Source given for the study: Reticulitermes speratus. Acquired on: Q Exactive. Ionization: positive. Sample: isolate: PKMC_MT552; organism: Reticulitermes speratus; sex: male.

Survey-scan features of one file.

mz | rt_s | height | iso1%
754.536 | 2177 | 8.6e4 | 58
770.510 | 2177 | 5.8e4 | 50
322.868 | 2177 | 2.8e4 | -
556.473 | 2177 | 2.6e4 | -
773.627 | 2177 | 2.3e4 | -
546.525 | 2178 | 8.1e4 | -
717.590 | 2178 | 8.1e4 | -
739.620 | 2178 | 6.7e4 | -
855.668 | 2178 | 3.2e4 | -
602.491 | 2178 | 3.1e4 | -
723.596 | 2178 | 3.1e4 | -
740.499 | 2178 | 2.7e4 | -
724.525 | 2180 | 4.5e4 | 50
712.601 | 2180 | 2.4e4 | -
826.641 | 2182 | 4.5e4 | -
699.579 | 2182 | 2.8e4 | -
273.062 | 2182 | 2.1e4 | -
715.549 | 2183 | 4.2e4 | -
344.034 | 2183 | 2.7e4 | -
258.899 | 2183 | 2.6e4 | -
441.298 | 2183 | 2.2e4 | -
844.651 | 2185 | 3.9e4 | -
857.656 | 2185 | 2.6e4 | -
796.622 | 2187 | 7.9e4 | 44
589.480 | 2187 | 6.4e4 | -
754.620 | 2187 | 2.1e4 | -
758.570 | 2188 | 8.6e4 | -
731.523 | 2188 | 8.5e4 | 46
827.644 | 2188 | 2.6e4 | -
548.504 | 2188 | 2.4e4 | -
770.593 | 2191 | 7.7e4 | -
528.499 | 2191 | 6.1e4 | -
856.651 | 2191 | 5.9e4 | -
563.465 | 2193 | 9.2e4 | 30
616.530 | 2193 | 3.6e4 | -
704.555 | 2193 | 3.6e4 | -
584.562 | 2193 | 2.8e4 | -
622.541 | 2193 | 2.8e4 | -
552.608 | 2193 | 2.4e4 | -
313.273 | 2193 | 2.0e4 | -
